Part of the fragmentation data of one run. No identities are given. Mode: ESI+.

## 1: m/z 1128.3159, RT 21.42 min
strong (>30%): 221.084 225.043 239.095 299.062 300.063 355.070 356.070 359.028 360.028 429.089
medium (5-30%): 149.045 167.055 285.010 430.090

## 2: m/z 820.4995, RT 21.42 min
strong (>30%): 699.463 803.533
medium (5-30%): 329.321 419.109 477.169 548.808 595.403 684.860 700.388 752.769 785.496 786.827 803.127 804.394

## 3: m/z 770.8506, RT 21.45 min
strong (>30%): 430.932 498.852 566.888 634.923 702.878
medium (5-30%): 226.932 362.877
weak (<5%): 295.000 430.195 567.625 634.437 703.420 731.929 753.444

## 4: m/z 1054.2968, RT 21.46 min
strong (>30%): 239.095 299.062 355.070 359.029
medium (5-30%): 149.045 167.055 221.084 225.043 281.050 285.009 415.038 429.088 472.780 972.625

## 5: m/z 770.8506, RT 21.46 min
strong (>30%): 226.951 362.927
medium (5-30%): 158.964 294.939 430.914
weak (<5%): 114.085 114.995 140.966 220.980 408.180 575.460 576.848

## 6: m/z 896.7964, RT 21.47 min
strong (>30%): 624.798 692.881 760.857 828.825
medium (5-30%): 352.904 420.807 430.844 488.709 556.844 625.182 692.504 693.818 702.672 837.490

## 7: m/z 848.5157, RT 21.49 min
strong (>30%): 831.531
medium (5-30%): 373.153 635.250 727.372
weak (<5%): 299.275 444.919 463.153 533.399 593.485 595.343 639.477 787.522 806.579 830.966

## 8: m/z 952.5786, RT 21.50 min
strong (>30%): 329.177 831.616 935.628
medium (5-30%): 373.174 447.131 477.349 521.434 611.452 657.074 906.466 911.031 917.630 929.248 936.229

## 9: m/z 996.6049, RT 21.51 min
strong (>30%): 792.885 875.554 979.661
medium (5-30%): 329.087 626.822 667.133 692.879 759.638 776.551 810.453 871.838 928.590 973.146 979.245

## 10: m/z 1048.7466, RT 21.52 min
strong (>30%): 572.874 640.695 692.832 776.810 844.651 912.820 913.330 937.896 1030.838 1031.404
medium (5-30%): 708.710 946.923 1000.635 1025.891

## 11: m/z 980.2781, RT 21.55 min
strong (>30%): 239.095 299.062 355.069 359.028 415.036
medium (5-30%): 167.055 221.085 225.043 281.051 285.009 429.089 571.366 829.316 831.599

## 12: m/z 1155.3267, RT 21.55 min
strong (>30%): 116.147 120.976 129.133 143.150 149.103 149.871 221.282 252.767 267.925 271.074 515.598 771.346 790.382

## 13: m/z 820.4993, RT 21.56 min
strong (>30%): 699.412 785.622 803.544
medium (5-30%): 329.271 373.209 477.144 548.810 595.302 616.736 655.506 684.887 752.918 802.794
weak (<5%): 595.605

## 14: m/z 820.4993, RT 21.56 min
strong (>30%): 88.967 103.908 104.866 105.070 133.086 199.217 199.889 226.951 572.375 647.201 682.112 771.823
medium (5-30%): 94.891

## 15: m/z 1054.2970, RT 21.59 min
strong (>30%): 239.095 299.062 355.070 359.028 415.038 429.089
medium (5-30%): 149.045 167.055 221.084 225.043 281.051 285.010 344.976 373.081

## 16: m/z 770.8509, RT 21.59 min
strong (>30%): 430.938 498.865 566.848 634.914 702.857
medium (5-30%): 362.888 567.448
weak (<5%): 226.966 431.685 634.360 635.876 699.727 703.465 753.672

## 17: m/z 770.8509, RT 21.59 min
strong (>30%): 226.951 362.926
medium (5-30%): 158.964 294.939 430.913
weak (<5%): 122.074 135.173 176.883 183.064 189.091 385.662 521.033 608.792 632.163

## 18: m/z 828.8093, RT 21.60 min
strong (>30%): 556.829 624.847 692.916 760.796
medium (5-30%): 420.846 430.902 488.771 489.129 498.962 566.863 691.674 692.563 811.425 811.832

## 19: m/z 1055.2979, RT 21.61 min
strong (>30%): 355.084 355.998 429.175 503.101
medium (5-30%): 326.945 341.093 341.982 343.024 356.871 415.122 430.002 430.945 504.064 505.078

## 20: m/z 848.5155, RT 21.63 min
strong (>30%): 89.059 105.070 122.892 133.086 134.884 135.084 225.128 355.098 406.867 417.886 651.924 730.641

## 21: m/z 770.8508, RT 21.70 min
strong (>30%): 430.930 498.849 566.870 634.892 702.770
medium (5-30%): 226.931 362.929 498.451 703.347
weak (<5%): 499.402 499.998 635.624 703.970 753.730

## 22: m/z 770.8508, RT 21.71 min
strong (>30%): 226.952
medium (5-30%): 158.964 294.939 362.927 430.914
weak (<5%): 94.861 153.042 210.189 252.810 257.952 324.805 332.946 550.678

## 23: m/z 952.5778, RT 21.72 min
strong (>30%): 831.554 935.501
medium (5-30%): 429.410 611.590 662.575 680.543 685.373 727.497 743.101 759.501 896.027 910.460 917.797 935.021

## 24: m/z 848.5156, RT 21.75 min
strong (>30%): 89.060 127.083 133.086 171.209 177.112 225.127 231.003 277.888 373.969 395.425 413.997 421.849 428.402 520.039

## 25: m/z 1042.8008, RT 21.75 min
strong (>30%): 634.815 702.866 770.855 838.849 906.767 974.825
medium (5-30%): 362.944 430.999 498.803 566.900 770.467 771.819 906.085 1024.825

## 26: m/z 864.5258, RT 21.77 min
strong (>30%): 743.496 847.413 847.754
medium (5-30%): 329.249 477.153 477.484 639.245 728.731 741.492 742.970 795.951 829.631 838.477 847.000

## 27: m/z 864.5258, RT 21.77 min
strong (>30%): 105.070 133.085 333.730 360.279 396.301 574.995 718.683

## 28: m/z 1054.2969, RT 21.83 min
strong (>30%): 239.095 299.061 355.070 359.028
medium (5-30%): 149.045 167.055 221.084 225.042 281.051 285.009 293.206 344.978 415.037 429.089

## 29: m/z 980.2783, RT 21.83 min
strong (>30%): 239.095 299.062 355.070 359.028 415.036 429.089
medium (5-30%): 149.045 221.084 225.043 281.052 285.009 302.868 426.280 451.988

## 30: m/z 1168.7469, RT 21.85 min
strong (>30%): 692.757 760.865 828.948 896.753 964.834 1032.728
medium (5-30%): 771.029 828.467 897.125 898.062 936.378 1033.277 1066.565 1067.452

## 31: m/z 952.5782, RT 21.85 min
strong (>30%): 831.579 935.627
medium (5-30%): 329.130 477.369 743.324 760.707 787.766 829.753 850.768 867.878 884.918 917.561 934.831 936.386

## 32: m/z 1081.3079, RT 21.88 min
strong (>30%): 109.856 116.114 151.929 292.095 356.963 382.927 486.941 822.842 824.833

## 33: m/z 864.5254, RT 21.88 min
strong (>30%): 743.417 847.521
medium (5-30%): 251.143 329.289 477.201 477.522 639.376 699.469 743.860 811.664 829.623 847.014 848.060
weak (<5%): 419.228

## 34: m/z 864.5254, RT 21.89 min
strong (>30%): 98.893 133.086 136.140 143.058 151.895 161.938 168.139 315.371 385.125 415.935 424.365 783.414 786.849

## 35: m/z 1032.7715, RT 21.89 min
strong (>30%): 692.863 760.854 828.842 896.870
medium (5-30%): 362.769 421.028 556.747 624.705 761.589 770.882 896.505 945.595 964.726 984.314

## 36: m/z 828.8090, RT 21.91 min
strong (>30%): 488.869 556.894 624.800 692.833 760.869
medium (5-30%): 352.916 420.851 498.985 566.785 693.424 702.894 811.722
weak (<5%): 430.902 812.243

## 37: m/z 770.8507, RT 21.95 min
strong (>30%): 430.892 498.860 566.907 634.894 702.865
medium (5-30%): 227.018 362.841
weak (<5%): 294.809 431.455 498.047 499.523 567.636 633.796 753.691

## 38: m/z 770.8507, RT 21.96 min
strong (>30%): 226.951 362.926
medium (5-30%): 158.964 294.939 430.916
weak (<5%): 90.977 144.003 246.307 269.966 373.651 467.225 504.190 556.258 650.463

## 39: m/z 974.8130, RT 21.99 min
strong (>30%): 566.822 702.879 770.857 838.882 906.820
medium (5-30%): 362.932 430.783 498.884 634.385 634.930 872.757 906.331
weak (<5%): 771.699 838.239

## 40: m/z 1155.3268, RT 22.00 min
strong (>30%): 112.871 113.912 114.004 139.877 232.270 277.835 297.750 544.972 594.283 633.652 729.856 833.711 975.516 1079.814

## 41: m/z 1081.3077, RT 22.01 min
strong (>30%): 103.107 103.942 151.970 205.869 224.131 739.339 817.531

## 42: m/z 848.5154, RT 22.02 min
strong (>30%): 831.527
medium (5-30%): 373.179 699.424 727.495 787.598 813.421
weak (<5%): 311.085 353.181 405.378 417.311 780.710 796.520 825.939 830.470

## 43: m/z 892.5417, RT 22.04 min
strong (>30%): 93.992 98.873 100.050 105.070 109.918 133.086 144.019 154.150 284.009 303.757 391.188 407.362 444.076 566.758

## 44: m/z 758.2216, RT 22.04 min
strong (>30%): 281.038 341.028 429.096 503.026
medium (5-30%): 248.940 265.109 354.967 415.011 430.772 499.034 503.337 735.653 741.176 741.490

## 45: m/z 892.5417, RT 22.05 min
strong (>30%): 875.544
medium (5-30%): 373.425 620.918 771.250 771.581 787.233 857.665 869.751
weak (<5%): 503.074 790.847 820.384 824.051 831.889 873.874

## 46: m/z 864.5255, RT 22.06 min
strong (>30%): 743.473 829.560 847.433 847.877
medium (5-30%): 363.703 430.895 477.469 521.206 566.986 660.141 758.629 821.671 829.932 844.298

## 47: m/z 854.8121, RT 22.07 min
strong (>30%): 147.108 226.951 242.925 362.926 378.901
medium (5-30%): 147.100 147.115 158.964 310.913 430.914 446.888 582.378 819.989 822.970

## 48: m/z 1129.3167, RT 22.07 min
strong (>30%): 325.045 341.000 341.873 355.152 355.919 357.092 429.051 430.271 431.080 993.888 994.398 1073.252
medium (5-30%): 957.080 974.929

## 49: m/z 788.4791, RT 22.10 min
strong (>30%): 430.940 514.901 516.833 584.833 651.893 652.864 719.768 720.872 771.481
medium (5-30%): 362.903 448.856 498.903 515.975 583.823

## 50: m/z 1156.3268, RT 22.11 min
strong (>30%): 884.812 885.582 918.747 987.726 1055.164 1088.656 1134.046
medium (5-30%): 430.904 816.803 953.314 1021.649 1055.494 1142.327 1146.300

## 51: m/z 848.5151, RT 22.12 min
strong (>30%): 644.897 703.711 825.608 831.491
medium (5-30%): 242.942 440.736 576.871 584.802 652.743 702.935 712.685 780.686 811.379 813.854

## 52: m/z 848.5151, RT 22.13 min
strong (>30%): 147.103 147.111 147.119 226.951 482.861 500.835 695.390 706.587 797.362
medium (5-30%): 147.088 147.096 182.891 285.838 548.440

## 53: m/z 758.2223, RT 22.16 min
strong (>30%): 280.978 340.956 429.079 503.192
medium (5-30%): 248.922 298.938 354.963 415.053 502.851 595.408 621.879 689.886 690.717 737.566

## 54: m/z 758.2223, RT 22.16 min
strong (>30%): 247.836 299.062 340.382 355.068 359.028 387.291 415.038 527.987
medium (5-30%): 97.952 195.178

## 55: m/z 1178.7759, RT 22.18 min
strong (>30%): 770.911 838.880 906.811 974.816
medium (5-30%): 498.844 634.681 702.821 872.769 940.532 1026.677 1034.666 1042.724 1110.739 1141.569

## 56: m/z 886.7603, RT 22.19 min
strong (>30%): 462.756 478.915 598.901 614.828 666.822 682.794 734.770 750.744 802.862 818.797
medium (5-30%): 394.927 530.862 546.812 751.227

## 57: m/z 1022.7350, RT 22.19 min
strong (>30%): 614.842 682.793 734.753 750.719 802.801 818.769 870.854 886.709 954.718
medium (5-30%): 478.709 666.769 718.802 883.617 944.574

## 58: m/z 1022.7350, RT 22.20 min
strong (>30%): 115.081 118.081 120.951 145.998 159.171 167.891 236.138 258.899 274.969 317.219 378.900 404.883 489.664 794.120

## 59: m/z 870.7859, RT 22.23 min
strong (>30%): 598.762 666.720 734.832 802.790
medium (5-30%): 378.913 446.789 462.694 463.083 582.804 650.940 718.963 734.147 829.920 847.656

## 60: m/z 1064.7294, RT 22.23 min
strong (>30%): 792.689 860.690 928.748 996.700
medium (5-30%): 657.035 708.803 724.808 776.785 844.616 906.806 912.469 912.838 918.187 997.233

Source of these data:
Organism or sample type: Komagataella phaffii
Instrument: Orbitrap ID-X
Sample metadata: method: reverse phase, positive mode, MSn (MS3) on Orbitrap ID-X; material: yeast cells
Title: Komagataella phaffii lipids RP IDX
